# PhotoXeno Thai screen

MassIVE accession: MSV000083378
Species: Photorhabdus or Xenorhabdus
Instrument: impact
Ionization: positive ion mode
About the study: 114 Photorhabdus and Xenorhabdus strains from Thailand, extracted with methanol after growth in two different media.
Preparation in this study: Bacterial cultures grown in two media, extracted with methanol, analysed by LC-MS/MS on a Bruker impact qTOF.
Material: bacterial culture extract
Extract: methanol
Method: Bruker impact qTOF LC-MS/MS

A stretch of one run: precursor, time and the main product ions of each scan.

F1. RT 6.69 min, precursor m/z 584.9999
1) 124.080=29%
2) 133.085=100%
3) 144.076=38%
4) 155.098=26%
5) 166.090=44%
6) 177.112=55%
7) 188.103=39%
8) 210.116=30%
9) 221.138=30%
10) 232.130=25%

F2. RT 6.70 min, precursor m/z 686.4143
1) 124.078=27%
2) 133.085=65%
3) 168.107=21%
4) 177.111=52%
5) 233.165=38%
6) 275.171=25%
7) 388.257=44%
8) 606.991=22%
9) 683.415=45%
10) 686.422=100%

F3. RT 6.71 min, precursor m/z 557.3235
1) 102.067=67%
2) 124.079=36%
3) 133.085=100%
4) 146.093=40%
5) 155.099=22%
6) 167.089=18%
7) 177.113=52%
8) 189.098=18%
9) 221.139=40%
10) 233.128=18%

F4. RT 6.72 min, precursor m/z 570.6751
1) 102.067=66%
2) 124.080=34%
3) 133.086=90%
4) 144.077=33%
5) 145.072=29%
6) 146.093=37%
7) 155.097=61%
8) 166.090=32%
9) 177.113=100%
10) 188.104=43%

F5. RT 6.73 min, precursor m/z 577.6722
1) 102.066=33%
2) 124.080=37%
3) 133.085=100%
4) 146.094=24%
5) 155.098=48%
6) 177.112=68%
7) 199.125=34%
8) 221.138=45%
9) 243.152=26%
10) 265.165=20%

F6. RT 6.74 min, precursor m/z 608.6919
1) 102.066=26%
2) 124.080=33%
3) 133.085=100%
4) 146.093=23%
5) 155.098=35%
6) 177.112=62%
7) 199.125=33%
8) 221.138=38%
9) 243.151=22%
10) 265.165=17%

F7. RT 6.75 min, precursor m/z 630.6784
1) 133.085=24%
2) 144.076=16%
3) 166.090=15%
4) 177.112=13%
5) 188.103=13%
6) 210.116=9%
7) 221.138=8%
8) 232.129=8%
9) 629.030=10%
10) 630.684=100%

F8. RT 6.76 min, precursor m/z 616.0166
1) 102.066=27%
2) 124.080=31%
3) 133.085=100%
4) 144.076=36%
5) 166.090=39%
6) 177.112=70%
7) 188.103=44%
8) 210.116=29%
9) 221.138=30%
10) 616.010=52%

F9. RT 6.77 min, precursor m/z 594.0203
1) 102.066=29%
2) 124.079=26%
3) 133.085=100%
4) 146.093=21%
5) 155.098=50%
6) 168.107=17%
7) 177.112=80%
8) 199.125=34%
9) 221.138=40%
10) 243.152=17%

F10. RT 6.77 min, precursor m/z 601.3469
1) 102.066=27%
2) 124.080=36%
3) 133.086=100%
4) 144.076=42%
5) 146.093=23%
6) 166.090=26%
7) 177.113=44%
8) 188.104=31%
9) 221.139=25%
10) 232.128=24%

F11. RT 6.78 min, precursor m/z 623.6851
1) 102.066=29%
2) 124.080=34%
3) 133.085=100%
4) 146.093=19%
5) 155.098=41%
6) 177.112=69%
7) 199.125=34%
8) 221.138=40%
9) 243.151=26%
10) 265.164=19%

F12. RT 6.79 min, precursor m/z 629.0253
1) 102.067=21%
2) 124.080=24%
3) 133.085=100%
4) 144.077=35%
5) 166.090=35%
6) 177.112=56%
7) 188.103=39%
8) 210.116=26%
9) 221.138=29%
10) 232.129=20%

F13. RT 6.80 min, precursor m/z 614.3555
1) 124.080=37%
2) 133.085=100%
3) 144.077=22%
4) 146.093=24%
5) 155.099=27%
6) 166.090=27%
7) 177.112=63%
8) 188.103=38%
9) 199.125=26%
10) 221.139=43%

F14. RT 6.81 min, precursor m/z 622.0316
1) 102.066=52%
2) 111.071=6%
3) 117.090=8%
4) 124.080=53%
5) 133.085=100%
6) 146.093=19%
7) 155.099=29%
8) 177.113=30%
9) 199.125=9%
10) 221.139=8%

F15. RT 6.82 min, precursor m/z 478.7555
1) 102.067=46%
2) 124.080=54%
3) 133.085=100%
4) 146.093=31%
5) 155.098=40%
6) 168.107=11%
7) 177.112=56%
8) 199.125=25%
9) 221.138=22%
10) 265.165=9%

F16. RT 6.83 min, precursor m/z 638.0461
1) 102.066=28%
2) 124.080=34%
3) 133.085=100%
4) 146.093=21%
5) 155.099=35%
6) 177.112=70%
7) 199.125=31%
8) 221.138=41%
9) 243.151=23%
10) 265.164=22%

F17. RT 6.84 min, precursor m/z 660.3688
1) 124.080=23%
2) 133.085=100%
3) 144.076=40%
4) 166.090=50%
5) 177.112=60%
6) 188.103=44%
7) 210.116=32%
8) 221.138=30%
9) 232.129=25%
10) 660.371=89%

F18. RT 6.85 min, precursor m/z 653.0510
1) 102.066=22%
2) 124.080=30%
3) 133.085=100%
4) 146.093=23%
5) 155.098=35%
6) 177.112=57%
7) 199.125=28%
8) 221.138=37%
9) 243.152=19%
10) 265.164=20%

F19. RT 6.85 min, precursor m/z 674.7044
1) 124.080=14%
2) 133.085=65%
3) 144.076=31%
4) 166.090=40%
5) 177.112=37%
6) 188.103=33%
7) 210.117=22%
8) 221.138=19%
9) 232.129=17%
10) 674.711=100%

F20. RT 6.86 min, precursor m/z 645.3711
1) 102.067=24%
2) 133.085=100%
3) 144.077=22%
4) 166.091=25%
5) 177.112=50%
6) 188.103=27%
7) 199.124=25%
8) 221.139=44%
9) 232.131=21%
10) 265.164=23%

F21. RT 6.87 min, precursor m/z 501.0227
1) 102.066=48%
2) 124.080=53%
3) 133.085=100%
4) 146.093=33%
5) 155.098=37%
6) 168.107=15%
7) 177.112=59%
8) 199.125=23%
9) 221.138=29%
10) 265.164=11%

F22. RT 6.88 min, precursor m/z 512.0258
1) 102.066=41%
2) 124.080=46%
3) 133.085=100%
4) 144.076=14%
5) 146.093=27%
6) 155.099=31%
7) 166.090=14%
8) 177.112=53%
9) 199.125=17%
10) 221.138=23%

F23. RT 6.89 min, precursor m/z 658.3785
1) 102.066=28%
2) 124.080=23%
3) 133.085=100%
4) 144.076=45%
5) 155.099=24%
6) 166.090=37%
7) 177.111=50%
8) 188.103=34%
9) 221.138=28%
10) 276.155=19%

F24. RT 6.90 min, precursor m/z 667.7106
1) 102.067=25%
2) 124.080=32%
3) 133.085=100%
4) 146.093=21%
5) 155.099=36%
6) 177.112=67%
7) 199.126=36%
8) 221.138=45%
9) 243.151=24%
10) 265.164=23%

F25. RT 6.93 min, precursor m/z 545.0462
1) 102.066=23%
2) 124.080=21%
3) 133.085=60%
4) 144.077=38%
5) 166.090=42%
6) 177.112=36%
7) 188.103=29%
8) 210.116=28%
9) 232.130=19%
10) 545.052=100%

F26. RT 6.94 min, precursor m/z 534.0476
1) 102.066=43%
2) 124.080=50%
3) 133.085=100%
4) 146.093=29%
5) 155.099=38%
6) 168.107=15%
7) 177.112=64%
8) 199.125=23%
9) 221.138=29%
10) 243.151=13%

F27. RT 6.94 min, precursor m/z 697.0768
1) 102.067=18%
2) 124.080=31%
3) 133.085=100%
4) 146.093=22%
5) 155.098=33%
6) 177.112=56%
7) 199.125=25%
8) 221.139=39%
9) 243.151=20%
10) 265.164=21%

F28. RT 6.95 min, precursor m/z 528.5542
1) 102.066=48%
2) 124.080=48%
3) 133.085=100%
4) 144.076=20%
5) 146.093=33%
6) 155.098=38%
7) 166.090=25%
8) 177.112=64%
9) 199.125=22%
10) 221.138=32%

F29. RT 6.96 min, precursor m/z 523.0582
1) 102.066=44%
2) 124.080=45%
3) 133.085=100%
4) 146.093=31%
5) 155.099=37%
6) 168.106=13%
7) 177.112=60%
8) 199.125=22%
9) 221.138=33%
10) 243.152=12%

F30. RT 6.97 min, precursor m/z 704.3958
1) 133.084=100%
2) 144.077=36%
3) 155.097=27%
4) 166.089=35%
5) 177.112=79%
6) 188.102=25%
7) 210.115=29%
8) 221.138=40%
9) 265.166=24%
10) 704.397=32%
